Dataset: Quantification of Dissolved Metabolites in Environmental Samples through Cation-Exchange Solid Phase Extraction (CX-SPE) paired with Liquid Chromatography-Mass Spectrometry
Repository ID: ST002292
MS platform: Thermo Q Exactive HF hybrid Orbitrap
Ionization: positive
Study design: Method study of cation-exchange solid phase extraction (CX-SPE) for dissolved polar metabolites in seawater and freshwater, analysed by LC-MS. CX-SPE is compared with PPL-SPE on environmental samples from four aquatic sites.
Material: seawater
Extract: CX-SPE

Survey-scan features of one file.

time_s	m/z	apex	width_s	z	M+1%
592	136.087	1.5e5	4	-	-
592	127.087	1.4e5	4	-	-
592	99.092	1.4e5	4	-	-
592	122.072	1.3e5	5	-	-
592	154.098	1.3e5	4	-	-
592	103.087	1.3e5	4	-	-
592	213.094	1.2e5	22	-	-
592	411.989	1.9e5	180	1	10
594	60.058	4.8e5	70	-	-
594	89.035	1.3e5	9	-	-
595	62.061	3.6e5	569	-	-
595	62.982	2.0e5	52	-	-
599	162.113	1.7e5	14	-	-
603	135.047	1.2e7	11	1	6
603	146.980	2.5e5	403	1	6
603	162.009	1.8e5	723	-	-
603	405.200	1.5e5	167	-	-
607	129.066	3.9e5	12	1	6
612	87.092	4.2e6	4	1	4
612	73.077	2.9e6	5	1	3
612	111.092	2.0e6	4	1	6
612	101.071	1.7e6	5	1	3
612	97.077	1.4e6	4	1	6
612	98.072	1.1e6	5	1	4
612	85.077	9.6e5	5	-	-
612	141.074	6.4e5	4	1	5
612	113.108	5.6e5	4	1	6
612	126.103	5.2e5	5	-	-
612	114.103	4.8e5	4	-	-
612	181.012	4.7e5	5	-	-
612	110.072	4.0e5	6	-	-
612	130.098	3.5e5	5	-	-
612	102.067	3.2e5	5	-	-
612	129.102	3.1e5	5	-	-
612	99.092	3.1e5	5	-	-
612	140.082	3.0e5	5	-	-
612	115.087	2.8e5	5	-	-
612	103.087	2.5e5	5	-	-
612	128.118	2.5e5	4	-	-
612	154.098	2.4e5	5	-	-
612	122.072	2.3e5	5	-	-
612	127.087	2.3e5	5	-	-
612	137.082	2.2e5	5	-	-
612	136.087	2.2e5	5	-	-
612	151.098	2.1e5	5	-	-
612	142.080	2.0e5	4	-	-
612	144.113	1.9e5	4	-	-
612	100.087	1.9e5	5	-	-
612	130.134	1.9e5	4	-	-
612	124.100	1.9e5	5	-	-
612	153.114	1.9e5	5	-	-
612	138.103	1.8e5	5	-	-
612	165.114	1.7e5	5	-	-
612	131.082	1.7e5	5	-	-
612	126.066	1.7e5	5	-	-
612	99.067	1.6e5	5	-	-
612	89.071	1.5e5	5	-	-
612	150.103	1.5e5	5	-	-
612	116.082	1.4e5	5	-	-
612	123.067	1.4e5	5	-	-
612	139.098	1.4e5	5	-	-
612	163.098	1.4e5	5	-	-
612	84.056	1.4e5	7	-	-
612	168.113	1.3e5	5	-	-
612	128.082	1.3e5	6	-	-
612	181.109	1.3e5	4	-	-
612	156.113	1.2e5	5	-	-
612	149.082	1.2e5	5	-	-
612	179.093	1.2e5	5	-	-
612	127.098	1.2e5	4	-	-
613	169.108	1.6e5	5	-	-
613	117.066	1.5e5	5	-	-
613	142.098	1.4e5	5	-	-
613	70.066	1.4e5	19	-	-
613	155.093	1.3e5	4	-	-
615	60.045	9.1e5	47	-	-
615	130.047	8.3e5	12	1	3
619	100.076	1.8e5	11	1	9
620	102.092	1.9e5	90	-	-
621	75.056	2.0e5	17	-	-
626	214.099	1.7e5	21	-	-
628	60.045	8.9e5	7	-	-
634	60.058	4.8e5	24	-	-
638	75.056	2.1e5	8	-	-
638	212.033	1.4e5	195	-	-
639	157.074	3.4e5	27	-	-
639	111.069	1.2e5	25	-	-
639	64.016	1.2e5	466	-	-
645	214.099	1.4e5	7	-	-
649	130.123	2.5e5	200	1	8
650	97.077	3.3e5	13	1	7
651	73.077	7.2e5	9	1	4
651	75.056	2.1e5	93	-	-
651	85.077	2.1e5	12	-	-
651	90.056	1.5e5	14	-	-
652	87.092	8.2e5	7	1	5
652	111.092	3.8e5	8	1	6
652	93.074	1.8e6	14	1	3
654	60.058	4.6e5	12	-	-
657	73.077	4.3e5	4	-	-
675	132.077	4.3e5	10	1	5
676	102.092	1.7e5	94	-	-
684	375.037	3.0e5	23	1	12
685	353.056	1.6e6	23	1	11
687	397.020	1.3e5	22	1	12
698	146.092	1.2e5	12	-	-
700	60.058	4.6e5	49	-	-
700	87.092	4.1e5	4	-	-
703	73.077	2.7e5	71	-	-
704	90.055	2.0e5	13	-	-
720	278.903	1.2e5	75	-	-
740	179.035	1.6e5	313	-	-
758	75.056	1.9e5	27	-	-
759	372.190	8.8e5	12	-	-
759	399.128	1.7e5	12	-	-
760	60.058	4.7e5	78	-	-
762	377.146	1.2e6	13	-	-
762	376.142	1.7e5	12	-	-
766	167.023	2.2e5	13	-	-
767	173.031	2.4e5	13	-	-
768	216.994	1.3e5	13	-	-
768	228.997	1.2e5	13	-	-
769	189.005	3.5e5	13	-	-
792	60.058	4.7e5	12	-	-
793	62.982	3.6e5	269	-	-
802	60.058	4.6e5	4	-	-
807	60.058	4.4e5	15	-	-
821	60.058	4.4e5	7	-	-
824	168.946	2.0e5	108	-	-
835	60.058	4.7e5	12	-	-
840	274.910	1.4e5	91	-	-
842	60.058	4.7e5	20	-	-
844	234.918	2.8e5	95	-	-
850	128.954	2.4e6	112	-	-
851	144.927	2.7e5	110	-	-
863	268.947	2.0e5	15	1	9
864	246.965	4.7e5	15	-	-
864	60.058	4.5e5	12	-	-
864	319.107	4.2e5	14	1	13
864	287.991	1.9e5	15	1	10
864	308.939	1.2e5	15	-	-
877	156.948	1.4e5	18	-	-
884	164.921	8.9e5	17	-	-
884	204.913	2.0e5	19	-	-
887	284.870	2.5e5	12	-	-
887	306.852	1.2e5	11	-	-
888	117.114	2.5e5	185	1	7
888	404.819	1.2e5	9	-	-
889	473.976	1.2e5	11	-	-
891	60.058	5.2e5	6	-	-
891	220.916	1.4e5	25	-	-
891	257.091	1.2e5	8	-	-
892	75.056	2.0e5	136	-	-
892	257.932	1.7e5	18	-	-
894	137.983	3.5e5	14	-	-
894	133.028	3.3e5	10	-	-
894	252.977	1.4e5	13	-	-
894	217.077	1.2e5	12	-	-
898	215.081	2.6e6	12	-	-
899	183.965	1.3e5	28	-	-
899	265.003	1.2e5	20	-	-
900	60.058	5.4e5	10	-	-
902	142.939	8.8e5	33	-	-
902	382.837	3.6e5	22	-	-
902	502.787	1.2e5	9	-	-
903	270.148	2.0e6	10	1	9
903	262.888	8.5e5	24	-	-
903	354.026	1.6e5	23	1	9
904	284.870	2.6e5	14	-	-
904	404.819	1.2e5	9	-	-
905	104.071	2.2e5	102	-	-
905	306.852	1.4e5	27	-	-
908	164.921	8.9e5	56	-	-
908	204.913	2.6e5	389	-	-
920	60.058	4.5e5	4	-	-
922	75.056	1.9e5	127	-	-
942	60.058	5.1e5	14	-	-
951	60.058	4.5e5	7	-	-
985	60.058	5.5e5	26	-	-
991	73.077	2.0e5	267	-	-
993	60.058	5.7e5	19	-	-
1028	97.992	1.3e5	341	-	-
1033	153.090	1.5e5	390	1	5
1036	60.064	1.8e6	854	-	-
1036	60.058	5.6e5	74	-	-
1036	75.056	1.8e5	31	-	-
1051	117.114	2.0e5	248	-	-
1073	75.056	1.8e5	23	-	-
1088	60.058	5.6e5	39	-	-
1101	97.992	1.5e5	78	-	-
1122	60.058	5.3e5	15	-	-
1145	60.058	5.5e5	55	-	-
1226	60.058	5.3e5	53	-	-
1231	73.077	2.6e5	235	-	-
1231	179.035	2.0e5	231	-	-
1231	87.092	1.9e5	6	-	-
1233	128.954	3.1e6	369	-	-
1233	168.946	3.0e5	313	-	-
1245	270.885	1.2e5	387	-	-
1253	60.058	5.5e5	20	-	-
